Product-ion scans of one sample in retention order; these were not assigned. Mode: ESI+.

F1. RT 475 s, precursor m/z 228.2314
> 116.1107 | 6
> 117.1075 | 8
> 138.0269 | 9
> 145.9337 | 6
> 146.9622 | 5
> 147.9565 | 5
> 163.0036 | 11
> 176.0913 | 7
> 194.1046 | 5
> 204.9694 | 10
> 220.9977 | 4
> 228.2287 | 100

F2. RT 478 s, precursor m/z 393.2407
> 76.0743 | 11
> 85.1034 | 14
> 95.0847 | 23
> 98.9778 | 10
> 109.0995 | 10
> 123.0421 | 9
> 123.1146 | 8
> 126.0208 | 7
> 137.0656 | 6
> 138.0262 | 8
> 149.1350 | 7
> 151.0347 | 10
> 152.0371 | 6
> 155.0102 | 100
> 157.1020 | 7
> 162.1342 | 7
> 173.0287 | 10
> 183.0433 | 28
> 186.0772 | 6
> 194.1985 | 6
> 239.2342 | 45
> 240.2377 | 17
> 269.2380 | 10
> 277.0890 | 8
> 281.0521 | 6
> 282.2910 | 7
> 291.1704 | 10
> 294.3101 | 7
> 296.2846 | 6
> 297.1261 | 7
> 347.1786 | 8
> 353.1952 | 9
> 366.3562 | 8
> 381.7570 | 8
> 382.1227 | 8
> 391.3111 | 9

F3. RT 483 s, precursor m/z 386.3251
> 83.0843 | 25
> 97.1020 | 12
> 117.0559 | 61
> 132.1042 | 17
> 146.0723 | 11
> 147.1174 | 12
> 152.9953 | 12
> 156.1088 | 19
> 172.9533 | 13
> 178.1712 | 12
> 187.1506 | 12
> 201.1638 | 15
> 210.9625 | 13
> 211.1567 | 12
> 221.1096 | 13
> 226.1587 | 18
> 229.1961 | 14
> 257.2185 | 12
> 261.2264 | 12
> 274.1082 | 13
> 285.1115 | 12
> 285.1742 | 12
> 291.2300 | 12
> 303.1801 | 14
> 315.0873 | 12
> 331.2217 | 13
> 337.2249 | 12
> 354.1880 | 19
> 357.9585 | 17
> 366.3241 | 21
> 367.3321 | 15
> 369.2748 | 25
> 370.2934 | 15
> 372.2364 | 16
> 384.3411 | 19
> 386.3292 | 100

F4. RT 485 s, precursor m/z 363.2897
> 83.0848 | 11
> 85.0631 | 12
> 111.0455 | 11
> 111.1234 | 18
> 123.0477 | 37
> 137.0587 | 22
> 138.0529 | 11
> 147.1146 | 9
> 149.0599 | 41
> 149.1087 | 14
> 154.9371 | 9
> 155.0074 | 8
> 162.0957 | 10
> 163.0534 | 14
> 163.0744 | 27
> 165.0895 | 8
> 177.0879 | 15
> 185.0855 | 14
> 205.1217 | 15
> 239.8827 | 10
> 247.1674 | 10
> 263.1949 | 17
> 275.1988 | 13
> 289.2099 | 12
> 290.0718 | 10
> 303.2253 | 11
> 331.1772 | 12
> 331.2446 | 10
> 336.1601 | 15
> 345.2751 | 100
> 345.3296 | 27
> 346.2841 | 20
> 357.8988 | 9
> 361.1624 | 9
> 361.2742 | 25
> 363.2940 | 65

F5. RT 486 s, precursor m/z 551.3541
> 115.9630 | 3
> 128.1347 | 2
> 142.0295 | 7
> 151.1522 | 2
> 159.0780 | 2
> 184.0742 | 2
> 214.1257 | 2
> 229.1290 | 2
> 243.0284 | 2
> 331.1709 | 2
> 341.3045 | 4
> 345.1529 | 2
> 366.0272 | 2
> 368.1948 | 2
> 372.7416 | 5
> 393.3474 | 2
> 406.1749 | 3
> 409.3439 | 5
> 433.3591 | 2
> 448.3593 | 2
> 455.2123 | 2
> 461.2654 | 11
> 465.2507 | 2
> 483.3214 | 3
> 487.7449 | 2
> 499.7827 | 2
> 526.6953 | 2
> 527.9894 | 4
> 528.9876 | 6
> 537.0109 | 2
> 538.4948 | 3
> 548.0361 | 2
> 548.2950 | 13
> 549.2332 | 2
> 549.2822 | 4
> 551.3562 | 100

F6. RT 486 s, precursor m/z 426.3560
> 81.0715 | 19
> 85.0313 | 33
> 86.0314 | 13
> 97.0659 | 10
> 118.0973 | 12
> 135.1169 | 17
> 145.1002 | 12
> 151.0755 | 31
> 153.1248 | 11
> 159.1126 | 17
> 163.1397 | 10
> 171.0963 | 12
> 175.1495 | 22
> 176.1277 | 12
> 177.1663 | 26
> 178.1625 | 10
> 200.8047 | 12
> 203.1786 | 18
> 229.2087 | 13
> 317.1744 | 20
> 320.6516 | 11
> 326.2882 | 10
> 331.2687 | 11
> 335.1932 | 14
> 369.7451 | 10
> 383.7708 | 10
> 408.1991 | 11
> 409.3111 | 11
> 409.3427 | 12
> 410.3397 | 13
> 411.3343 | 17
> 424.3183 | 11
> 424.3610 | 26
> 424.7408 | 15
> 424.8326 | 11
> 426.3587 | 100

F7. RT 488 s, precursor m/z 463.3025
> 127.0118 | 2
> 151.0744 | 2
> 155.0024 | 1
> 157.1043 | 1
> 159.1175 | 1
> 162.0582 | 1
> 166.0907 | 1
> 175.1454 | 1
> 177.1659 | 2
> 179.0343 | 1
> 183.0390 | 3
> 201.0696 | 2
> 215.0888 | 2
> 216.1773 | 1
> 230.1541 | 1
> 234.9921 | 1
> 242.1434 | 2
> 243.1242 | 1
> 251.0716 | 1
> 263.0977 | 2
> 301.2547 | 2
> 309.0118 | 2
> 317.2454 | 2
> 321.1901 | 1
> 327.2309 | 1
> 331.1289 | 1
> 337.2730 | 2
> 353.2774 | 1
> 359.0846 | 1
> 425.3461 | 2
> 426.3531 | 1
> 427.3157 | 3
> 428.3181 | 2
> 442.3796 | 1
> 461.3607 | 2
> 463.3021 | 100

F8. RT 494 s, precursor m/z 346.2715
> 77.9589 | 11
> 85.0284 | 7
> 85.1011 | 10
> 105.0653 | 9
> 109.0969 | 7
> 121.0296 | 7
> 133.1017 | 16
> 149.1338 | 6
> 151.1314 | 6
> 154.9979 | 8
> 159.1241 | 10
> 160.9959 | 8
> 167.0378 | 7
> 171.1123 | 6
> 175.1479 | 8
> 176.1187 | 8
> 179.1236 | 7
> 179.1486 | 9
> 200.1502 | 7
> 223.1434 | 8
> 232.1919 | 9
> 234.1778 | 6
> 253.2566 | 7
> 293.2058 | 7
> 304.2861 | 7
> 304.8628 | 7
> 310.3195 | 6
> 316.1315 | 8
> 318.1562 | 6
> 321.1929 | 7
> 326.3268 | 10
> 332.6802 | 7
> 337.2388 | 8
> 339.2103 | 8
> 344.2332 | 7
> 346.2669 | 100

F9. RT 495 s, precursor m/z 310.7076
> 97.9918 | 4
> 109.1027 | 6
> 116.0044 | 4
> 121.1019 | 7
> 133.0999 | 4
> 135.1183 | 7
> 147.1257 | 4
> 149.1323 | 4
> 157.8518 | 4
> 171.1159 | 4
> 187.1472 | 4
> 203.1747 | 5
> 211.1411 | 6
> 231.1594 | 18
> 240.1627 | 47
> 241.1502 | 4
> 245.1902 | 4
> 249.1667 | 24
> 257.1569 | 4
> 258.1706 | 7
> 287.6967 | 9
> 290.1336 | 4
> 290.1988 | 9
> 292.2632 | 37
> 296.6971 | 11
> 297.1967 | 5
> 299.1658 | 7
> 299.2019 | 100
> 299.7040 | 39
> 299.8900 | 4
> 300.1974 | 13
> 301.1961 | 6
> 308.2038 | 24
> 308.7097 | 11
> 309.1267 | 8
> 310.7057 | 9

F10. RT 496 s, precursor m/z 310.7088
> 81.0704 | 4
> 97.9904 | 7
> 116.0019 | 4
> 135.1160 | 10
> 144.0980 | 4
> 145.1017 | 4
> 159.1207 | 4
> 161.1295 | 8
> 165.1289 | 3
> 173.1296 | 5
> 176.1137 | 3
> 177.1633 | 5
> 189.1592 | 5
> 203.1254 | 3
> 205.1381 | 6
> 213.1250 | 3
> 222.1490 | 4
> 231.1609 | 18
> 233.2010 | 6
> 240.1635 | 45
> 249.1711 | 23
> 249.2591 | 4
> 258.1745 | 7
> 264.2701 | 3
> 280.3081 | 4
> 287.6902 | 5
> 292.2633 | 15
> 293.2614 | 6
> 296.7010 | 5
> 297.1970 | 6
> 299.1995 | 100
> 299.7046 | 35
> 300.2085 | 7
> 308.2061 | 18
> 308.7118 | 10
> 309.1315 | 4

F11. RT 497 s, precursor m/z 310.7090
> 97.0973 | 3
> 97.9921 | 5
> 109.0983 | 5
> 119.0145 | 4
> 135.1168 | 5
> 173.1291 | 3
> 185.1333 | 3
> 190.1676 | 3
> 201.1632 | 3
> 211.1419 | 3
> 219.1406 | 4
> 222.1520 | 8
> 231.1558 | 17
> 240.1631 | 71
> 249.1687 | 21
> 257.2161 | 3
> 258.1796 | 7
> 278.6929 | 3
> 287.6878 | 5
> 287.9338 | 2
> 288.1974 | 5
> 289.1550 | 2
> 290.1934 | 3
> 293.8333 | 3
> 295.1523 | 3
> 296.6970 | 12
> 298.6997 | 3
> 299.2010 | 100
> 299.3347 | 3
> 299.7017 | 34
> 300.2055 | 15
> 308.1762 | 5
> 308.2037 | 18
> 308.7030 | 6
> 309.1246 | 7
> 310.7075 | 7

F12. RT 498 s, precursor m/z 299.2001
> 95.0871 | 12
> 97.9899 | 48
> 115.9987 | 11
> 123.0784 | 13
> 130.0777 | 10
> 133.0332 | 15
> 134.9387 | 12
> 143.0850 | 13
> 145.1015 | 12
> 149.1295 | 15
> 154.9338 | 10
> 176.1497 | 13
> 177.1594 | 20
> 199.1382 | 13
> 222.1426 | 14
> 229.1895 | 19
> 231.1492 | 21
> 232.1620 | 29
> 240.1602 | 100
> 242.2499 | 11
> 246.1570 | 15
> 249.1770 | 26
> 278.9081 | 11
> 279.2369 | 19
> 282.2803 | 10
> 284.1895 | 10
> 284.9945 | 11
> 287.6853 | 43
> 288.1951 | 14
> 290.6896 | 12
> 296.6768 | 16
> 296.7000 | 11
> 297.1959 | 15
> 297.3308 | 68
> 297.6980 | 14
> 299.1988 | 100

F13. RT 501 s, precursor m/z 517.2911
> 122.0922 | 3
> 131.0833 | 3
> 144.0896 | 4
> 147.1178 | 4
> 161.1280 | 4
> 162.0919 | 3
> 170.1241 | 3
> 175.1473 | 5
> 177.0020 | 7
> 194.9996 | 11
> 251.0301 | 7
> 324.1595 | 3
> 353.1405 | 4
> 396.3322 | 3
> 417.2848 | 4
> 425.2418 | 10
> 439.3208 | 3
> 441.3475 | 8
> 442.3830 | 6
> 442.8292 | 4
> 443.2696 | 6
> 447.8364 | 5
> 461.7070 | 4
> 463.2357 | 4
> 466.7818 | 4
> 468.2720 | 4
> 487.3651 | 12
> 487.8657 | 4
> 496.3676 | 5
> 496.8156 | 4
> 498.8756 | 9
> 514.2968 | 5
> 514.4307 | 21
> 515.2791 | 7
> 515.4217 | 11
> 517.2917 | 100

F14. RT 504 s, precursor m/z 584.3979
> 97.0978 | 5
> 125.0626 | 5
> 137.0607 | 13
> 150.0885 | 4
> 151.0719 | 5
> 152.0754 | 6
> 153.0885 | 5
> 157.1328 | 6
> 163.0714 | 5
> 171.1249 | 7
> 180.1094 | 5
> 191.1136 | 5
> 193.0672 | 12
> 203.1452 | 6
> 209.1599 | 4
> 253.0524 | 6
> 316.1972 | 6
> 399.3586 | 7
> 401.3330 | 5
> 417.3856 | 5
> 419.3325 | 6
> 427.3492 | 5
> 435.3269 | 7
> 443.3214 | 5
> 445.3745 | 8
> 446.3669 | 6
> 461.3434 | 20
> 477.3360 | 5
> 479.3557 | 6
> 548.3752 | 7
> 564.3784 | 6
> 566.2885 | 5
> 566.3896 | 100
> 567.3916 | 44
> 568.3901 | 9
> 584.3998 | 25

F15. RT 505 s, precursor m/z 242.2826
> 82.0728 | 11
> 85.0994 | 8
> 133.1026 | 7
> 172.0256 | 6
> 181.0996 | 7
> 207.1781 | 8
> 209.8606 | 9
> 210.2046 | 5
> 223.1508 | 12
> 225.1799 | 5
> 242.2847 | 100

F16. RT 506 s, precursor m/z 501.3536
> 80.0580 | 5
> 84.0783 | 3
> 136.0596 | 2
> 247.1479 | 2
> 258.9021 | 2
> 272.9265 | 3
> 276.0857 | 2
> 281.1799 | 2
> 288.1830 | 3
> 321.2885 | 2
> 322.2517 | 3
> 327.2961 | 3
> 351.2740 | 3
> 354.2554 | 4
> 355.3684 | 2
> 379.2542 | 2
> 392.9837 | 2
> 394.3454 | 2
> 415.1864 | 5
> 416.1226 | 2
> 420.0565 | 3
> 424.3594 | 2
> 429.3287 | 2
> 432.7038 | 2
> 474.3625 | 2
> 481.2430 | 2
> 482.2694 | 2
> 482.3303 | 2
> 483.2247 | 2
> 484.3180 | 3
> 489.8476 | 5
> 498.3268 | 7
> 498.3773 | 2
> 498.4259 | 3
> 499.3287 | 35
> 501.3576 | 100

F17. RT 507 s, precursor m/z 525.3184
> 85.0695 | 3
> 95.0866 | 3
> 104.1072 | 9
> 106.0477 | 2
> 155.0108 | 7
> 173.0200 | 6
> 176.9892 | 2
> 184.0752 | 9
> 198.8745 | 2
> 201.1643 | 5
> 229.0379 | 3
> 279.2693 | 4
> 313.2701 | 3
> 341.3067 | 5
> 353.2613 | 6
> 353.3034 | 100
> 354.3083 | 21
> 355.3032 | 2
> 371.2455 | 3
> 402.9652 | 3
> 422.1972 | 2
> 433.2774 | 7
> 434.2653 | 3
> 462.7390 | 2
> 473.9978 | 2
> 483.3791 | 2
> 489.2936 | 16
> 506.3673 | 3
> 507.3062 | 8
> 507.9838 | 2
> 508.3066 | 3
> 511.2926 | 2
> 518.3816 | 2
> 522.3381 | 5
> 522.4590 | 2
> 525.3245 | 8

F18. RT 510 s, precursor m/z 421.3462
> 109.1021 | 12
> 121.1032 | 9
> 123.1151 | 6
> 131.0862 | 5
> 133.0973 | 6
> 135.1188 | 11
> 139.1129 | 8
> 145.1002 | 5
> 147.1153 | 7
> 149.1309 | 11
> 159.1227 | 6
> 161.1295 | 5
> 163.1414 | 6
> 175.1438 | 6
> 178.1712 | 5
> 185.1323 | 6
> 187.1471 | 11
> 189.1659 | 10
> 201.1649 | 15
> 203.1834 | 11
> 205.1585 | 5
> 215.1746 | 10
> 219.1729 | 7
> 243.2093 | 8
> 253.1954 | 5
> 255.2103 | 8
> 256.2185 | 5
> 269.2253 | 12
> 271.2027 | 6
> 283.2351 | 8
> 295.2392 | 6
> 313.2509 | 6
> 383.3333 | 8
> 401.3372 | 5
> 419.2790 | 6
> 421.3481 | 100

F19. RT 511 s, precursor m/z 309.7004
> 81.0726 | 6
> 93.0717 | 11
> 95.0845 | 6
> 97.9893 | 9
> 116.0026 | 9
> 119.0841 | 7
> 121.1006 | 8
> 131.0838 | 7
> 137.1355 | 6
> 151.0303 | 7
> 151.1501 | 6
> 159.1081 | 6
> 173.1298 | 8
> 181.1093 | 8
> 185.1332 | 8
> 187.1471 | 10
> 206.1371 | 9
> 213.1790 | 6
> 230.1509 | 25
> 239.1565 | 43
> 241.1483 | 6
> 248.1637 | 24
> 249.1602 | 7
> 257.1629 | 20
> 266.1721 | 17
> 275.1787 | 7
> 286.6872 | 12
> 287.0594 | 7
> 287.1823 | 9
> 295.6916 | 8
> 298.1938 | 100
> 298.6952 | 27
> 298.9185 | 11
> 299.1929 | 11
> 307.1920 | 18
> 307.6983 | 21

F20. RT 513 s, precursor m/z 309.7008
> 97.9903 | 9
> 109.1001 | 4
> 135.1171 | 4
> 145.0955 | 4
> 149.1336 | 5
> 173.1368 | 6
> 174.0959 | 4
> 190.1094 | 7
> 215.1763 | 4
> 219.1754 | 5
> 230.1579 | 10
> 239.1576 | 41
> 240.1616 | 7
> 245.1849 | 4
> 248.1616 | 45
> 255.1715 | 4
> 255.2155 | 4
> 257.1675 | 18
> 259.8902 | 4
> 264.8481 | 4
> 266.1708 | 8
> 267.1349 | 4
> 278.1775 | 4
> 286.6858 | 9
> 289.1783 | 4
> 295.6912 | 11
> 298.1913 | 100
> 298.6946 | 39
> 298.8256 | 4
> 298.9182 | 4
> 299.2023 | 7
> 300.1869 | 5
> 304.6906 | 4
> 307.1987 | 27
> 307.6944 | 13
> 309.7021 | 10

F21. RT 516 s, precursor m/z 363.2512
> 105.0668 | 6
> 107.0841 | 5
> 124.0476 | 9
> 173.0154 | 5
> 180.1775 | 6
> 188.0595 | 5
> 201.1608 | 6
> 202.1015 | 10
> 210.8306 | 6
> 223.0776 | 5
> 235.0957 | 6
> 239.0885 | 8
> 270.1265 | 6
> 278.0430 | 6
> 281.1748 | 6
> 291.8999 | 6
> 295.1542 | 6
> 304.0417 | 6
> 320.2532 | 6
> 322.2424 | 6
> 322.2760 | 11
> 323.2748 | 5
> 327.0060 | 5
> 334.1753 | 7
> 337.1635 | 6
> 337.2036 | 5
> 342.1935 | 7
> 342.2679 | 8
> 347.2561 | 7
> 354.6674 | 5
> 358.1451 | 7
> 360.7568 | 6
> 361.2319 | 15
> 361.2805 | 14
> 361.3150 | 7
> 363.2479 | 100

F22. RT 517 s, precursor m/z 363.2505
> 97.1048 | 5
> 123.0448 | 4
> 131.0030 | 7
> 133.0337 | 4
> 149.0107 | 6
> 149.1205 | 5
> 164.1520 | 5
> 170.0948 | 5
> 174.9131 | 5
> 191.0679 | 5
> 193.9775 | 4
> 195.9391 | 5
> 215.0815 | 5
> 230.0785 | 5
> 239.0092 | 11
> 256.1909 | 4
> 270.8867 | 5
> 295.1565 | 4
> 296.1590 | 5
> 299.1973 | 10
> 301.2662 | 4
> 316.1741 | 6
> 317.1967 | 4
> 325.1160 | 4
> 329.0569 | 5
> 333.1779 | 4
> 337.1498 | 5
> 341.1841 | 5
> 341.2735 | 4
> 344.2553 | 4
> 345.2540 | 6
> 349.2859 | 4
> 361.1795 | 12
> 361.2354 | 29
> 361.3442 | 4
> 363.2505 | 100

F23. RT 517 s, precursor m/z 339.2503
> 79.0561 | 10
> 109.1046 | 8
> 123.1176 | 9
> 133.0724 | 9
> 145.0683 | 8
> 147.1141 | 9
> 171.1257 | 9
> 177.1647 | 7
> 185.1172 | 7
> 217.1475 | 10
> 227.0456 | 10
> 228.1175 | 7
> 228.9841 | 12
> 232.9740 | 11
> 238.1622 | 9
> 238.8980 | 8
> 249.8343 | 9
> 257.1063 | 9
> 267.2695 | 7
> 270.0346 | 8
> 279.1461 | 12
> 282.2868 | 8
> 293.2127 | 30
> 293.2849 | 7
> 294.2109 | 19
> 296.2353 | 6
> 296.6754 | 8
> 297.1417 | 19
> 308.0143 | 7
> 319.2458 | 9
> 325.2787 | 8
> 328.0160 | 9
> 337.1057 | 77
> 337.1867 | 7
> 337.2218 | 8
> 339.2526 | 100

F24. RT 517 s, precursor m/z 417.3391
> 91.1254 | 8
> 121.0354 | 5
> 123.0458 | 10
> 129.1357 | 10
> 137.0583 | 100
> 138.0639 | 17
> 145.0986 | 6
> 151.0807 | 10
> 155.0101 | 17
> 173.0188 | 14
> 177.0964 | 6
> 205.1888 | 6
> 217.1972 | 6
> 226.1179 | 6
> 231.1114 | 6
> 240.1332 | 9
> 261.9490 | 6
> 264.1385 | 8
> 275.2095 | 7
> 305.1769 | 6
> 325.2603 | 8
> 335.1834 | 10
> 350.7344 | 6
> 353.3343 | 7
> 363.1655 | 11
> 369.1231 | 7
> 377.1875 | 6
> 381.2831 | 6
> 386.2009 | 6
> 389.2192 | 7
> 389.2519 | 6
> 391.2373 | 13
> 397.3519 | 8
> 414.7625 | 7
> 415.3260 | 13
> 417.3352 | 49

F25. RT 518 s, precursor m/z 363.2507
> 114.0656 | 13
> 116.0713 | 7
> 119.0827 | 9
> 131.1216 | 11
> 147.0433 | 7
> 149.0222 | 6
> 155.0067 | 7
> 161.1294 | 10
> 168.8785 | 6
> 174.1351 | 8
> 189.1272 | 7
> 190.1251 | 6
> 223.0549 | 9
> 224.1009 | 6
> 232.1091 | 8
> 239.0954 | 14
> 258.8612 | 12
> 279.8226 | 7
> 303.2371 | 6
> 305.0880 | 6
> 318.9661 | 9
> 323.1945 | 8
> 326.2387 | 7
> 329.1667 | 8
> 332.2648 | 6
> 343.1434 | 8
> 346.2752 | 8
> 352.2028 | 8
> 361.1415 | 7
> 361.1774 | 11
> 361.2327 | 70
> 361.3141 | 9
> 361.3603 | 22
> 363.2480 | 100

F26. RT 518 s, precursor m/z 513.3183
> 85.1002 | 2
> 104.1080 | 3
> 107.0834 | 3
> 109.1055 | 2
> 141.1647 | 2
> 155.0067 | 7
> 172.1160 | 2
> 184.0753 | 2
> 203.1917 | 3
> 266.9968 | 2
> 267.2720 | 3
> 275.1667 | 3
> 285.2709 | 2
> 286.2847 | 2
> 339.2876 | 4
> 341.2255 | 3
> 341.3046 | 100
> 342.3100 | 26
> 343.3129 | 5
> 421.2641 | 3
> 421.3516 | 3
> 431.7215 | 2
> 477.2975 | 12
> 479.3027 | 2
> 495.3052 | 6
> 510.3917 | 2
> 511.3244 | 3
> 511.3720 | 6
> 513.3109 | 3

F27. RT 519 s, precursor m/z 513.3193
> 155.0075 | 5
> 173.0172 | 3
> 247.0574 | 4
> 341.3049 | 100
> 342.3076 | 27
> 421.2731 | 3
> 477.3026 | 12
> 478.2903 | 3
> 495.3065 | 9
> 511.3780 | 2

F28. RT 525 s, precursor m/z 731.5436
> 243.1437 | 5
> 337.2047 | 5
> 374.2573 | 25
> 374.7589 | 14
> 375.2634 | 3
> 377.2651 | 100
> 378.2684 | 20
> 379.2706 | 3
> 551.3970 | 12
> 551.8981 | 8
> 552.3997 | 3

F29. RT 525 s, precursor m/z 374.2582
> 95.0841 | 3
> 107.0839 | 1
> 109.1022 | 2
> 112.0254 | 5
> 121.1051 | 2
> 123.1172 | 2
> 130.9999 | 6
> 133.0991 | 2
> 137.0944 | 2
> 137.1326 | 2
> 147.1195 | 1
> 149.0118 | 11
> 157.1001 | 1
> 161.1318 | 1
> 163.1429 | 1
> 167.0237 | 11
> 193.9122 | 1
> 197.1168 | 2
> 203.1812 | 1
> 206.1231 | 1
> 223.0443 | 4
> 243.1454 | 4
> 245.2239 | 6
> 246.2303 | 4
> 263.2364 | 15
> 264.2379 | 4
> 319.1926 | 3
> 337.2026 | 26
> 337.2787 | 5
> 338.2069 | 4
> 338.2798 | 3
> 355.2133 | 3
> 355.2635 | 3
> 355.2974 | 2
> 355.3428 | 1
> 374.2590 | 100

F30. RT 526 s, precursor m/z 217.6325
> 85.1025 | 14
> 86.9739 | 11
> 95.0883 | 6
> 100.9768 | 9
> 112.9904 | 7
> 121.0963 | 9
> 129.0831 | 8
> 130.9989 | 45
> 137.1300 | 17
> 146.1158 | 10
> 149.0125 | 100
> 157.0093 | 5
> 167.0194 | 59
> 183.1120 | 23
> 185.0351 | 8
> 189.1603 | 8
> 192.1165 | 35
> 192.9717 | 9
> 193.1602 | 6
> 195.0500 | 6
> 197.1167 | 57
> 199.0654 | 6
> 203.1774 | 10
> 206.1002 | 8
> 206.1220 | 62
> 215.1343 | 19

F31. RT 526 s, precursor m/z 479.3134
> 89.0603 | 2
> 97.1001 | 2
> 115.0501 | 2
> 121.0998 | 2
> 133.0840 | 2
> 151.1489 | 2
> 157.1000 | 2
> 165.0868 | 2
> 169.0165 | 2
> 170.9961 | 2
> 175.1417 | 2
> 228.9659 | 3
> 229.0506 | 2
> 250.0974 | 3
> 283.1790 | 4
> 296.1724 | 3
> 315.2332 | 2
> 315.2556 | 3
> 327.1932 | 7
> 341.2983 | 2
> 345.2384 | 2
> 345.7445 | 2
> 353.1316 | 2
> 374.2315 | 2
> 381.2835 | 2
> 395.2594 | 7
> 405.2143 | 2
> 428.3013 | 2
> 433.8693 | 2
> 435.0305 | 2
> 437.3131 | 2
> 440.2303 | 2
> 462.7881 | 2
> 465.1856 | 3
> 476.8526 | 2
> 479.3118 | 100

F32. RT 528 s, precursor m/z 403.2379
> 151.0567 | 4
> 158.0965 | 4
> 164.1049 | 4
> 173.0813 | 10
> 174.0889 | 8
> 176.1091 | 7
> 188.1054 | 19
> 189.1097 | 7
> 198.0909 | 9
> 202.1221 | 21
> 212.1037 | 4
> 213.1133 | 5
> 214.1179 | 5
> 215.1268 | 4
> 216.1367 | 5
> 228.1371 | 18
> 229.1366 | 4
> 259.0845 | 5
> 304.1587 | 5
> 317.1337 | 6
> 319.1460 | 4
> 330.1592 | 4
> 332.1554 | 8
> 337.2039 | 3
> 345.1594 | 8
> 355.7068 | 4
> 359.1710 | 5
> 360.1953 | 3
> 373.1893 | 15
> 375.2471 | 4
> 385.2341 | 3
> 387.2066 | 4
> 388.2145 | 9
> 401.2202 | 7
> 401.2661 | 44
> 403.2389 | 100

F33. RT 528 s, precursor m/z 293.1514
> 83.0875 | 14
> 95.0858 | 8
> 122.9605 | 11
> 143.0465 | 100
> 144.0507 | 17
> 145.0546 | 8
> 161.0661 | 21
> 235.1988 | 6
> 247.9673 | 6
> 261.0878 | 9
> 263.1061 | 36
> 264.0772 | 7
> 271.1493 | 11
> 272.1697 | 13
> 285.1361 | 7
> 293.1531 | 25

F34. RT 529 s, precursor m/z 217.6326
> 79.0575 | 5
> 81.0703 | 19
> 95.0872 | 8
> 100.9970 | 4
> 111.1167 | 3
> 119.0017 | 3
> 121.0301 | 3
> 123.1154 | 6
> 125.0951 | 4
> 131.0005 | 26
> 136.0880 | 4
> 144.9954 | 4
> 148.9718 | 4
> 149.0108 | 43
> 150.0187 | 5
> 151.9392 | 3
> 153.9399 | 3
> 167.0231 | 40
> 176.1525 | 3
> 178.1676 | 3
> 179.1389 | 4
> 180.1862 | 3
> 183.1146 | 3
> 185.0190 | 3
> 189.0411 | 3
> 192.1212 | 8
> 193.1192 | 4
> 197.0778 | 4
> 197.1197 | 100
> 199.1111 | 5
> 204.1281 | 5
> 206.0543 | 4
> 206.0784 | 8
> 206.1237 | 96
> 207.0543 | 4
> 215.1270 | 9

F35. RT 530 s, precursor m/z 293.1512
> 83.0857 | 10
> 112.0325 | 13
> 142.9811 | 14
> 143.0138 | 14
> 143.0467 | 100
> 144.0475 | 24
> 150.1264 | 6
> 161.0554 | 19
> 162.0639 | 14
> 217.0757 | 8
> 263.1099 | 10
> 264.1030 | 9
> 267.1910 | 14
> 277.1373 | 6
> 291.2099 | 10

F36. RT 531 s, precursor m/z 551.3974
> 149.0114 | 5
> 167.0218 | 2
> 197.1203 | 6
> 206.1243 | 6
> 243.1454 | 4
> 319.1950 | 4
> 337.2043 | 23
> 338.2084 | 6
> 355.2136 | 4
> 374.2586 | 100
> 374.7617 | 50
> 375.2604 | 11
> 376.2597 | 3
> 393.2286 | 2
> 394.7721 | 2
> 549.2525 | 3
> 551.3967 | 12

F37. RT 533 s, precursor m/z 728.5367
> 337.2052 | 5
> 374.2579 | 26
> 374.7587 | 11
> 375.2615 | 4
> 377.2659 | 100
> 378.2695 | 17
> 551.3975 | 17
> 551.8976 | 12
> 552.4023 | 4

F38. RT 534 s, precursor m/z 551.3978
> 131.0025 | 8
> 149.0109 | 9
> 149.0501 | 3
> 206.1250 | 13
> 243.1411 | 7
> 319.1929 | 6
> 320.1988 | 3
> 337.2038 | 30
> 338.2119 | 7
> 355.2157 | 3
> 374.2565 | 100
> 374.7579 | 47
> 375.2607 | 6
> 375.7646 | 5
> 376.2549 | 3
> 393.2333 | 4
> 395.2804 | 3
> 407.1958 | 4
> 408.2410 | 3
> 409.2473 | 5
> 421.1983 | 4
> 421.2332 | 3
> 435.2062 | 4
> 436.2213 | 5
> 438.2560 | 3
> 450.2390 | 4
> 463.2100 | 6
> 509.2484 | 6
> 509.2737 | 5
> 510.2578 | 5
> 523.2736 | 6
> 524.2645 | 3
> 536.9816 | 3
> 549.2556 | 6
> 549.3596 | 5
> 551.3975 | 21

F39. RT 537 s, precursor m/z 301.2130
> 83.0859 | 4
> 84.9589 | 4
> 93.0687 | 5
> 101.0615 | 5
> 113.0579 | 5
> 126.0845 | 4
> 137.1307 | 6
> 139.1076 | 5
> 147.1198 | 4
> 149.1109 | 4
> 163.1088 | 4
> 173.0089 | 5
> 175.1389 | 5
> 197.1481 | 4
> 210.0169 | 4
> 219.2108 | 5
> 221.2406 | 6
> 229.1107 | 4
> 242.1196 | 4
> 243.1365 | 5
> 247.2392 | 5
> 250.1356 | 4
> 257.1821 | 4
> 269.7190 | 4
> 270.1302 | 5
> 270.1750 | 7
> 272.2976 | 15
> 279.1306 | 5
> 280.2299 | 5
> 282.2756 | 5
> 283.2912 | 4
> 283.3419 | 5
> 285.2171 | 7
> 286.1826 | 5
> 299.2087 | 4
> 301.2109 | 100

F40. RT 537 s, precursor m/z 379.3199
> 79.0532 | 4
> 123.0431 | 100
> 140.8896 | 2
> 189.1302 | 2
> 197.0871 | 2
> 198.9974 | 2
> 203.1821 | 3
> 221.1504 | 3
> 235.1738 | 3
> 249.1278 | 2
> 249.1731 | 4
> 251.0132 | 3
> 251.0483 | 3
> 252.0450 | 2
> 255.2070 | 2
> 263.2006 | 2
> 269.1895 | 2
> 277.2096 | 5
> 285.2490 | 2
> 305.2436 | 3
> 315.1470 | 2
> 317.1738 | 4
> 319.2154 | 4
> 333.2413 | 17
> 335.1874 | 8
> 336.1701 | 4
> 344.0783 | 4
> 344.9265 | 3
> 346.2290 | 3
> 361.3088 | 44
> 362.3130 | 15
> 363.3322 | 2
> 369.7640 | 2
> 377.1546 | 3
> 377.2657 | 63
> 379.3209 | 62

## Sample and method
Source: Mus musculus
Instrument: Bruker impact HD (Q-TOF)
Preparation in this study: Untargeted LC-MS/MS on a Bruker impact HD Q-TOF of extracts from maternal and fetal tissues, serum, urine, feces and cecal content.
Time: embryonic day 17.5
Material: feces
Data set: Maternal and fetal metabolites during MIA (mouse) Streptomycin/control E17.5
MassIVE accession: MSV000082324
